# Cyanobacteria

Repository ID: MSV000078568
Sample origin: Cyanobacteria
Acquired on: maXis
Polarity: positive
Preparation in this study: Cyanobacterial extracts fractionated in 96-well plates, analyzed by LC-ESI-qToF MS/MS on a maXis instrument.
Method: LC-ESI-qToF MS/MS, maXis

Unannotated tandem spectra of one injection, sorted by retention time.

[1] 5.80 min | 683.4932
```
[157.125,10]
[333.160,13]
[341.177,11]
[371.162,100]
[371.223,10]
[372.157,24]
[393.138,10]
[430.200,11]
[444.269,10]
[457.129,10]
[482.770,11]
[665.453,10]
[681.342,10]
[681.453,11]
```

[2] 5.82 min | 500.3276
```
[121.067,55]
[144.100,52]
[173.097,51]
[177.089,93]
[189.090,51]
[226.954,67]
[280.177,53]
[330.204,100]
[411.277,54]
[416.788,56]
[425.166,81]
[449.274,53]
[479.317,54]
[486.757,53]
```

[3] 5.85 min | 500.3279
```
[177.091,100]
[183.074,35]
[220.937,40]
[241.083,35]
[286.101,35]
[301.132,35]
[330.208,38]
[349.063,37]
[376.690,35]
[440.139,37]
[465.284,40]
[474.108,40]
[482.254,54]
[498.254,39]
```

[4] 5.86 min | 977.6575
```
[297.184,4]
[372.171,4]
[469.302,4]
[482.237,5]
[492.725,5]
[500.255,100]
[501.254,32]
[502.252,48]
[503.270,17]
[503.283,15]
[504.255,4]
[599.116,5]
[602.121,4]
[973.608,5]
```

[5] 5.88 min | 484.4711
```
[96.014,49]
[204.105,41]
[235.126,42]
[237.083,41]
[263.140,42]
[286.029,43]
[308.220,100]
[313.097,41]
[320.215,58]
[401.163,89]
[406.174,44]
[419.185,41]
[445.159,50]
[462.172,52]
```

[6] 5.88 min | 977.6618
```
[242.079,4]
[399.152,4]
[403.172,6]
[475.774,4]
[500.252,100]
[501.254,36]
[501.337,5]
[502.251,39]
[503.254,12]
[503.289,22]
[504.295,9]
[533.791,4]
[823.658,4]
[961.887,4]
```

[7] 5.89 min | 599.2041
```
[149.024,63]
[173.095,38]
[193.049,79]
[195.047,38]
[206.060,45]
[216.102,41]
[341.185,40]
[453.169,39]
[471.167,40]
[555.317,44]
[578.129,100]
[579.135,90]
[594.635,44]
[596.111,70]
```

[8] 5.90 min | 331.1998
```
[167.993,100]
[177.006,39]
[182.870,36]
[204.988,34]
[264.013,40]
[286.034,39]
[295.034,40]
[304.026,38]
[308.042,33]
[318.070,34]
[326.048,36]
[326.097,39]
[327.064,36]
[329.240,33]
```

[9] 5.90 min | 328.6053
```
[141.090,26]
[141.128,31]
[167.999,60]
[190.006,60]
[190.079,29]
[227.171,26]
[230.033,31]
[232.967,35]
[234.964,26]
[286.314,31]
[295.035,34]
[308.044,28]
[317.051,31]
[326.056,100]
```

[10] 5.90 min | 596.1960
```
[149.022,10]
[150.030,3]
[151.027,6]
[193.048,9]
[206.061,4]
[288.903,4]
[296.039,3]
[325.167,3]
[385.098,5]
[552.837,4]
[577.134,100]
[578.134,33]
[579.137,13]
[594.153,6]
```

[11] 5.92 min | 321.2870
```
[105.069,33]
[117.069,39]
[129.070,33]
[141.066,39]
[183.117,50]
[203.147,46]
[205.158,37]
[207.100,33]
[223.167,52]
[240.985,34]
[265.195,35]
[301.214,92]
[302.220,44]
[319.221,100]
```

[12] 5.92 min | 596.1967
```
[149.023,19]
[193.048,17]
[577.135,100]
[578.136,25]
[579.141,13]
[580.149,5]
[594.153,6]
```

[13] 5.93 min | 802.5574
```
[226.951,44]
[228.003,30]
[295.026,30]
[364.115,43]
[464.155,37]
[476.152,41]
[502.168,100]
[517.369,31]
[521.193,32]
[545.355,52]
[578.141,35]
[758.409,68]
[784.434,88]
[785.429,49]
```

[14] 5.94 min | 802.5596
```
[226.954,50]
[280.069,57]
[363.109,77]
[418.267,35]
[464.154,100]
[502.175,58]
[520.182,69]
[521.185,34]
[599.113,32]
[758.411,88]
[759.406,46]
[760.413,31]
[784.434,64]
[786.421,31]
```

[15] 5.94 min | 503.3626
```
[148.957,9]
[177.088,36]
[215.174,10]
[264.008,12]
[273.015,11]
[286.215,10]
[330.203,100]
[331.200,17]
[460.142,10]
[496.167,11]
[497.804,10]
[500.248,28]
[501.259,40]
[501.347,19]
```

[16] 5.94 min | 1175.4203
```
[599.115,100]
[600.118,41]
[601.124,11]
[602.120,4]
```

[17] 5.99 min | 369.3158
```
[113.017,46]
[141.055,47]
[174.052,41]
[183.066,42]
[212.023,31]
[230.036,40]
[293.207,35]
[308.046,50]
[317.048,84]
[326.055,100]
[327.049,34]
[327.199,79]
[328.197,43]
[351.249,34]
```

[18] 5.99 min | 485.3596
```
[165.088,33]
[210.113,37]
[266.157,37]
[364.124,36]
[369.134,39]
[383.158,100]
[406.169,38]
[428.105,39]
[432.150,39]
[443.158,46]
[461.169,40]
[482.315,51]
[482.383,38]
[482.835,39]
```

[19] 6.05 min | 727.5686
```
[186.070,78]
[211.089,97]
[236.167,90]
[280.134,83]
[313.174,75]
[318.860,68]
[349.174,78]
[372.158,78]
[439.229,100]
[453.261,72]
[537.239,83]
[583.265,70]
[646.792,80]
[655.399,73]
```

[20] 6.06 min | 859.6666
```
[107.088,51]
[213.080,57]
[281.098,50]
[419.119,50]
[462.207,57]
[483.138,65]
[526.230,100]
[608.343,51]
[642.093,63]
[801.025,61]
[818.160,60]
[855.458,55]
[856.609,64]
[857.380,80]
```

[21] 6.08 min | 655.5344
```
[331.190,24]
[347.169,27]
[357.176,40]
[359.219,39]
[361.229,37]
[452.228,25]
[467.450,27]
[470.756,27]
[519.328,26]
[577.297,27]
[595.415,100]
[596.419,39]
[597.415,30]
[600.593,29]
```

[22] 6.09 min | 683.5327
```
[227.121,66]
[308.117,74]
[342.222,77]
[343.222,100]
[359.230,77]
[365.142,85]
[396.222,82]
[413.249,74]
[490.810,66]
[528.735,75]
[540.108,66]
[577.799,77]
[653.144,71]
[675.791,75]
```

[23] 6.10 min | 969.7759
```
[184.074,79]
[268.979,70]
[357.140,70]
[371.176,74]
[372.196,79]
[389.014,72]
[592.801,77]
[655.373,90]
[732.792,100]
[765.119,74]
[816.504,84]
[845.734,79]
[928.093,70]
[953.510,72]
```

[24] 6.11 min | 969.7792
```
[226.954,78]
[296.100,80]
[382.214,76]
[432.349,86]
[477.833,78]
[524.210,83]
[529.170,76]
[755.412,100]
[777.854,80]
[809.960,80]
[842.523,97]
[856.568,86]
[920.633,78]
[964.337,76]
```

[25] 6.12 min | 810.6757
```
[134.999,48]
[245.082,52]
[269.152,50]
[274.154,48]
[291.230,100]
[313.185,48]
[318.213,52]
[340.174,50]
[362.258,49]
[433.206,48]
[495.147,50]
[542.320,48]
[606.406,45]
[677.422,46]
```

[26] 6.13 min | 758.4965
```
[123.081,90]
[158.971,86]
[251.075,91]
[313.164,83]
[371.164,79]
[375.223,83]
[391.234,98]
[410.220,81]
[425.101,88]
[472.337,79]
[542.329,88]
[711.980,100]
[739.400,79]
[755.521,91]
```

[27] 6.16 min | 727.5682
```
[147.083,53]
[161.093,59]
[183.033,49]
[249.737,49]
[349.170,54]
[376.211,51]
[390.251,51]
[535.263,51]
[537.246,58]
[600.705,54]
[623.296,49]
[641.352,100]
[672.819,61]
[725.377,63]
```

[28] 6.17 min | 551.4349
```
[93.070,70]
[144.107,70]
[154.121,72]
[172.140,71]
[189.111,70]
[236.017,84]
[303.197,74]
[334.166,100]
[340.108,74]
[385.290,74]
[404.128,72]
[522.354,78]
[548.310,92]
[549.312,76]
```

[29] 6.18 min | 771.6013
```
[167.140,93]
[238.116,79]
[341.195,100]
[367.229,93]
[369.142,95]
[370.171,82]
[391.238,89]
[498.932,96]
[500.823,93]
[526.257,86]
[542.241,79]
[691.457,82]
[767.407,93]
[768.537,80]
```

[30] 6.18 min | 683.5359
```
[195.094,58]
[215.080,57]
[241.036,58]
[243.116,69]
[341.202,98]
[468.495,57]
[508.212,57]
[512.208,57]
[512.934,76]
[532.208,57]
[533.260,58]
[551.189,60]
[597.321,100]
[653.417,67]
```

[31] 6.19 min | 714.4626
```
[243.080,81]
[287.115,77]
[304.174,67]
[312.294,79]
[375.199,94]
[388.260,67]
[394.251,64]
[456.656,70]
[500.814,71]
[503.338,81]
[637.004,74]
[641.446,76]
[712.392,100]
[712.421,69]
```

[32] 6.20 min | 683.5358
```
[158.967,48]
[292.131,48]
[319.119,50]
[331.166,46]
[373.156,48]
[388.123,49]
[493.785,48]
[500.306,62]
[528.364,48]
[597.329,100]
[624.067,60]
[640.772,49]
[680.478,51]
[681.151,64]
```

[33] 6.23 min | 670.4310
```
[109.066,51]
[149.059,51]
[196.124,58]
[199.151,54]
[209.047,53]
[240.101,60]
[282.213,57]
[335.186,100]
[357.152,56]
[503.317,55]
[628.385,53]
[640.510,60]
[667.409,78]
[668.402,87]
```

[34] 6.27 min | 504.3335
```
[104.105,44]
[105.064,42]
[109.099,42]
[141.068,55]
[177.090,100]
[192.076,44]
[243.083,45]
[262.110,54]
[289.121,51]
[329.692,45]
[422.241,48]
[456.209,46]
[500.805,49]
[501.811,46]
```

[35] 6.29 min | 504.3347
```
[171.061,57]
[177.088,100]
[192.122,51]
[221.022,55]
[247.217,54]
[357.696,56]
[379.219,53]
[381.188,83]
[425.268,52]
[449.982,53]
[475.407,52]
[494.315,55]
[500.821,51]
[501.803,56]
```

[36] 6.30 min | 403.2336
```
[125.096,79]
[165.022,79]
[177.086,75]
[217.061,94]
[222.180,81]
[243.064,73]
[279.099,87]
[308.175,71]
[315.152,75]
[324.262,79]
[370.830,90]
[401.274,77]
[401.435,100]
[403.234,79]
```

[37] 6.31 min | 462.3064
```
[155.071,74]
[186.080,72]
[187.148,80]
[258.060,68]
[281.050,71]
[306.177,100]
[318.070,77]
[337.152,69]
[368.282,75]
[373.214,65]
[383.194,69]
[417.665,72]
[425.338,72]
[456.107,72]
```

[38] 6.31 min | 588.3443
```
[203.108,3]
[291.228,4]
[301.154,7]
[373.211,9]
[401.205,26]
[402.205,9]
[473.263,10]
[474.266,4]
[573.400,6]
[574.411,4]
[585.285,3]
[586.274,4]
[586.346,100]
[588.353,9]
```

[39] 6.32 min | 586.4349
```
[301.152,33]
[319.162,14]
[373.210,38]
[374.211,12]
[401.204,100]
[402.207,20]
[403.206,7]
[417.200,10]
[473.261,30]
[474.261,14]
[514.287,15]
[558.343,6]
[583.281,23]
[584.286,9]
```

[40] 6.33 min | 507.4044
```
[141.028,35]
[155.072,36]
[168.096,34]
[185.110,49]
[187.002,34]
[200.105,34]
[227.100,49]
[232.087,53]
[243.116,100]
[259.120,37]
[261.136,36]
[303.158,34]
[331.244,40]
[469.178,40]
```

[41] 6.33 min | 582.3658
```
[196.132,11]
[301.151,33]
[302.135,10]
[314.196,15]
[319.165,8]
[373.209,38]
[391.216,15]
[401.204,100]
[402.208,15]
[417.192,14]
[473.263,26]
[514.285,13]
[564.368,23]
[565.364,13]
```

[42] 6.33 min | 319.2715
```
[131.087,38]
[168.141,29]
[174.138,30]
[184.150,29]
[196.130,49]
[201.130,42]
[209.050,47]
[264.021,31]
[267.148,32]
[296.134,31]
[301.218,52]
[310.665,100]
[311.173,52]
[317.211,32]
```

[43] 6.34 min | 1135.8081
```
[147.119,5]
[177.089,4]
[270.260,4]
[402.098,4]
[416.097,4]
[427.183,5]
[518.348,5]
[546.285,4]
[572.283,100]
[573.284,35]
[574.288,8]
[586.346,52]
[587.349,21]
[588.352,13]
```

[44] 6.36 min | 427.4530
```
[324.326,100]
[325.332,20]
[326.333,5]
[335.186,5]
[339.186,3]
[361.043,3]
```

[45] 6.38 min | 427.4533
```
[97.110,3]
[253.303,3]
[287.162,4]
[301.173,3]
[324.326,100]
[325.325,27]
[382.253,3]
```

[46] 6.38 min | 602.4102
```
[169.003,76]
[199.148,100]
[221.153,69]
[229.068,69]
[236.152,66]
[280.147,68]
[288.915,75]
[341.216,69]
[354.714,68]
[381.195,66]
[465.227,69]
[515.253,69]
[541.208,66]
[560.271,68]
```

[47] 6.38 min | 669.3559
```
[371.165,18]
[509.240,20]
[522.228,22]
[523.240,19]
[553.242,32]
[554.247,35]
[567.220,60]
[568.223,30]
[582.245,100]
[583.249,32]
[584.252,20]
[591.221,18]
[595.212,18]
[667.232,24]
```

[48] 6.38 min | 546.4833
```
[128.061,29]
[177.088,37]
[177.137,32]
[181.116,34]
[208.909,30]
[235.095,29]
[247.206,31]
[291.225,35]
[388.201,30]
[465.274,32]
[529.383,100]
[530.381,57]
[531.375,44]
[544.447,36]
```

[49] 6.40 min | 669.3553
```
[211.064,30]
[212.067,18]
[337.235,19]
[359.217,45]
[534.221,20]
[552.239,20]
[553.246,32]
[554.251,43]
[567.222,53]
[568.227,28]
[582.246,100]
[583.250,39]
[584.253,17]
[667.409,21]
```

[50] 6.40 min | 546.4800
```
[112.900,36]
[229.077,45]
[232.815,38]
[233.173,45]
[271.149,38]
[335.182,48]
[375.181,38]
[402.222,37]
[403.223,47]
[446.057,39]
[529.372,100]
[530.373,38]
[532.293,49]
[536.953,36]
```

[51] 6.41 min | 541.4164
```
[132.108,57]
[143.061,53]
[155.088,63]
[185.047,50]
[217.055,56]
[260.216,49]
[319.069,49]
[341.228,61]
[355.160,55]
[427.222,60]
[512.218,50]
[538.249,100]
[538.439,49]
[539.258,100]
```

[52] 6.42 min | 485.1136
```
[165.088,13]
[177.114,21]
[188.051,13]
[209.116,14]
[291.230,11]
[359.207,22]
[447.068,100]
[448.068,22]
[449.063,73]
[450.063,15]
[451.064,28]
[482.378,33]
[483.044,47]
[483.386,11]
```

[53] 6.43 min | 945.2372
```
[389.107,4]
[427.080,4]
[447.067,90]
[448.069,21]
[449.064,60]
[450.067,13]
[451.063,7]
[452.061,4]
[483.044,91]
[484.049,24]
[485.041,100]
[486.044,27]
[487.038,30]
[488.044,4]
```

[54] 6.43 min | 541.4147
```
[168.070,44]
[311.118,42]
[317.237,53]
[360.899,36]
[434.205,37]
[447.290,36]
[462.245,41]
[498.488,39]
[506.183,39]
[507.222,36]
[507.509,37]
[521.329,37]
[538.261,100]
[539.259,48]
```

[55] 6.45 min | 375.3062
```
[105.069,77]
[178.980,64]
[184.237,73]
[215.084,75]
[260.188,70]
[265.129,69]
[273.180,70]
[291.173,69]
[297.249,89]
[320.044,69]
[321.095,73]
[357.203,80]
[373.199,66]
[373.288,100]
```

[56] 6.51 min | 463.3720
```
[134.099,33]
[147.075,27]
[179.004,31]
[181.001,42]
[206.993,33]
[219.096,100]
[220.096,36]
[260.110,26]
[337.162,33]
[377.194,37]
[383.736,26]
[460.393,70]
[461.282,30]
[461.402,77]
```

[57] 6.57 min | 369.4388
```
[122.094,11]
[133.107,11]
[207.103,12]
[232.929,11]
[260.200,12]
[291.196,12]
[303.123,11]
[320.282,14]
[324.324,100]
[325.262,13]
[325.335,12]
[331.269,11]
[340.886,14]
[367.189,14]
```

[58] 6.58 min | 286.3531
```
[82.015,59]
[96.086,87]
[99.111,58]
[110.101,62]
[139.106,58]
[155.105,64]
[189.032,59]
[198.127,58]
[220.930,100]
[226.045,62]
[240.922,59]
[268.264,79]
[271.059,60]
[284.291,99]
```

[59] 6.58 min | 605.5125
```
[104.073,100]
[222.186,82]
[229.140,84]
[231.929,79]
[233.131,88]
[253.164,88]
[273.196,93]
[381.300,77]
[505.010,77]
[542.945,79]
[570.720,82]
[594.317,84]
[603.800,81]
[603.864,88]
```

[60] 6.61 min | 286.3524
```
[95.091,59]
[133.082,54]
[137.053,63]
[152.173,53]
[211.064,56]
[213.025,56]
[215.016,70]
[224.009,57]
[227.126,63]
[245.279,66]
[279.751,67]
[284.109,54]
[284.288,100]
[284.325,100]
```

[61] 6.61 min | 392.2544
```
[149.025,100]
[159.117,58]
[177.079,64]
[177.161,65]
[192.882,60]
[265.070,61]
[279.129,65]
[309.165,61]
[314.211,78]
[316.225,64]
[318.952,73]
[351.722,66]
[353.166,65]
[360.196,58]
```

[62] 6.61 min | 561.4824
```
[125.137,82]
[135.054,67]
[187.146,67]
[196.040,62]
[330.231,87]
[331.150,65]
[379.197,83]
[426.193,65]
[433.297,76]
[451.018,64]
[492.182,69]
[514.274,75]
[528.529,93]
[558.264,100]
```

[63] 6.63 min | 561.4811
```
[285.223,71]
[288.922,86]
[295.156,72]
[303.193,100]
[410.494,76]
[411.289,69]
[432.275,92]
[497.037,66]
[525.746,67]
[529.797,69]
[558.268,67]
[559.156,65]
[559.277,76]
[559.387,66]
```

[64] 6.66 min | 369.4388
```
[121.100,10]
[135.117,11]
[207.095,10]
[213.130,11]
[299.256,10]
[310.268,13]
[310.833,10]
[311.999,10]
[319.670,10]
[324.327,100]
[337.752,11]
[351.696,12]
[357.083,11]
[366.269,10]
```

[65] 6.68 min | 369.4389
```
[100.114,13]
[107.960,15]
[132.053,13]
[202.963,12]
[235.076,21]
[270.316,13]
[278.315,15]
[286.310,14]
[292.029,16]
[323.234,15]
[324.326,100]
[325.332,23]
[367.200,13]
[367.237,27]
```

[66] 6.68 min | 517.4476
```
[129.072,40]
[142.939,43]
[189.048,42]
[236.147,72]
[251.107,42]
[304.109,40]
[332.154,45]
[347.183,51]
[435.221,47]
[497.232,40]
[514.314,43]
[514.406,66]
[515.412,100]
[515.821,40]
```

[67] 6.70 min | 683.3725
```
[518.188,17]
[523.234,18]
[525.223,17]
[526.270,20]
[533.219,36]
[537.214,24]
[539.237,16]
[550.217,20]
[553.239,41]
[554.248,28]
[567.227,48]
[568.223,27]
[582.247,100]
[583.248,86]
```

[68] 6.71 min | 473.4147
```
[91.094,67]
[146.102,70]
[157.100,65]
[174.049,77]
[236.161,67]
[251.160,68]
[258.178,100]
[291.128,74]
[314.076,65]
[320.218,67]
[351.137,65]
[358.133,70]
[367.244,73]
[444.214,67]
```

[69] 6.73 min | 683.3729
```
[505.220,19]
[512.229,19]
[533.226,25]
[540.233,29]
[553.245,50]
[554.249,59]
[555.260,17]
[565.240,20]
[567.225,61]
[568.241,17]
[582.248,100]
[583.246,71]
[584.245,20]
[611.361,17]
```

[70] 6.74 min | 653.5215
```
[168.096,84]
[202.000,91]
[248.186,89]
[274.102,79]
[288.936,91]
[339.158,88]
[352.200,100]
[356.903,84]
[466.495,84]
[475.096,80]
[487.258,82]
[586.371,80]
[588.274,84]
[649.532,95]
```

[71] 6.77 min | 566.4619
```
[186.145,35]
[205.129,25]
[214.141,100]
[226.953,25]
[270.165,37]
[314.190,49]
[375.288,21]
[385.268,73]
[419.725,21]
[421.239,23]
[491.236,22]
[496.275,21]
[538.368,21]
[564.360,85]
```

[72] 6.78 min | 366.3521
```
[134.068,64]
[141.958,58]
[181.097,60]
[195.121,54]
[207.092,73]
[221.857,52]
[240.070,62]
[250.004,54]
[270.319,56]
[271.248,60]
[286.311,77]
[287.303,56]
[324.325,100]
[344.311,62]
```

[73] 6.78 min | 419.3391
```
[159.116,8]
[174.085,10]
[177.097,10]
[186.058,10]
[195.073,10]
[224.891,9]
[246.120,9]
[257.092,9]
[290.110,12]
[326.156,9]
[358.716,9]
[367.693,11]
[397.172,9]
[417.186,100]
```

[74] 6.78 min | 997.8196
```
[132.994,76]
[197.978,79]
[219.097,65]
[351.285,62]
[429.318,100]
[458.264,69]
[461.123,76]
[588.363,75]
[604.335,63]
[666.375,68]
[690.948,66]
[735.232,65]
[857.136,71]
[903.716,66]
```

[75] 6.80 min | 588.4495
```
[196.135,14]
[277.140,14]
[304.158,19]
[348.198,10]
[357.203,10]
[375.226,33]
[376.228,11]
[393.230,10]
[401.214,17]
[403.219,100]
[404.230,18]
[405.222,11]
[475.276,14]
[586.337,31]
```

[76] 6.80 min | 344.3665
```
[88.076,22]
[106.085,100]
[107.090,29]
[114.115,27]
[117.067,19]
[122.105,19]
[206.088,21]
[260.178,24]
[283.263,54]
[311.668,25]
[326.302,59]
[329.201,20]
[341.283,21]
[342.263,28]
```

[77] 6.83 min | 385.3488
```
[144.990,43]
[151.011,37]
[159.112,36]
[170.978,36]
[211.150,40]
[221.067,38]
[258.163,100]
[285.240,40]
[297.094,38]
[299.159,39]
[318.753,37]
[335.230,37]
[356.133,38]
[371.007,43]
```

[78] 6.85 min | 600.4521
```
[170.081,19]
[214.142,18]
[301.155,48]
[302.144,27]
[373.219,20]
[387.224,69]
[401.204,100]
[415.221,61]
[417.203,26]
[431.212,21]
[487.273,39]
[488.284,23]
[514.283,25]
[526.961,22]
```

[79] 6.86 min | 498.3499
```
[305.203,70]
[327.135,65]
[362.891,64]
[366.295,67]
[377.227,73]
[379.152,71]
[415.172,97]
[416.130,71]
[417.194,65]
[446.381,64]
[475.938,100]
[476.211,70]
[495.361,68]
[498.347,70]
```

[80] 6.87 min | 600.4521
```
[196.137,32]
[301.152,73]
[319.164,49]
[373.206,54]
[387.227,65]
[401.202,100]
[402.201,61]
[415.218,100]
[416.222,63]
[431.215,44]
[487.276,93]
[488.276,48]
[514.297,33]
[597.370,34]
```

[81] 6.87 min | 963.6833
```
[142.084,96]
[181.119,100]
[307.122,85]
[417.182,92]
[419.184,92]
[434.188,92]
[498.306,100]
[502.266,98]
[519.218,92]
[614.218,83]
[691.662,89]
[743.296,91]
[836.445,87]
[862.606,87]
```

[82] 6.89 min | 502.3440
```
[116.060,47]
[200.113,47]
[203.057,46]
[209.977,47]
[215.104,48]
[305.206,88]
[344.172,45]
[397.166,100]
[407.170,59]
[415.181,56]
[420.181,47]
[428.011,46]
[441.220,49]
[500.276,57]
```

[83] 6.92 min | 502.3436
```
[183.125,57]
[202.130,55]
[203.187,47]
[269.178,48]
[288.087,49]
[379.162,52]
[382.661,62]
[397.166,54]
[403.080,50]
[467.260,54]
[468.301,56]
[500.274,100]
[500.297,75]
[500.368,65]
```

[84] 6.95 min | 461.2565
```
[117.061,9]
[133.105,8]
[182.008,7]
[188.054,7]
[207.009,8]
[356.118,100]
[356.185,7]
[357.115,39]
[358.116,19]
[387.143,7]
[389.170,7]
[397.178,7]
[426.258,7]
[458.384,8]
```

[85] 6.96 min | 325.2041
```
[140.995,23]
[146.107,23]
[163.113,23]
[177.089,27]
[207.173,52]
[221.115,100]
[223.181,26]
[242.119,24]
[257.185,27]
[285.278,48]
[286.310,45]
[286.919,24]
[294.279,34]
[306.295,25]
```

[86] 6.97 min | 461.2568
```
[209.001,5]
[219.094,14]
[242.970,10]
[251.163,6]
[285.045,6]
[339.133,6]
[347.218,6]
[356.116,100]
[357.121,30]
[358.123,16]
[383.089,5]
[388.229,5]
[435.732,6]
[444.323,6]
```

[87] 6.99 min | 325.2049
```
[142.115,61]
[179.014,57]
[194.938,67]
[207.177,62]
[243.157,58]
[280.117,81]
[286.310,100]
[287.098,57]
[288.016,58]
[294.279,97]
[304.226,56]
[305.182,62]
[305.256,72]
[325.203,58]
```

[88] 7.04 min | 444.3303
```
[127.114,64]
[137.139,70]
[161.073,71]
[181.087,66]
[255.178,66]
[283.213,65]
[289.077,65]
[340.146,100]
[346.786,74]
[349.728,68]
[353.216,69]
[360.668,78]
[375.424,65]
[428.360,65]
```

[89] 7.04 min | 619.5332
```
[135.895,74]
[211.083,54]
[284.330,55]
[304.195,69]
[342.254,55]
[359.071,51]
[359.183,100]
[365.050,64]
[378.244,50]
[395.208,62]
[416.828,57]
[417.194,76]
[441.266,50]
[579.056,61]
```

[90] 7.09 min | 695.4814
```
[171.126,7]
[182.135,7]
[249.177,7]
[309.147,7]
[313.270,8]
[359.183,100]
[360.187,27]
[361.192,9]
[450.240,7]
[485.270,7]
[628.224,8]
[689.245,7]
[692.378,11]
[693.472,9]
```

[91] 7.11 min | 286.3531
```
[98.105,18]
[188.152,17]
[201.178,16]
[206.199,17]
[206.977,18]
[231.187,16]
[246.970,18]
[265.144,17]
[266.120,17]
[269.227,17]
[278.052,17]
[284.225,19]
[284.296,38]
[284.329,100]
```
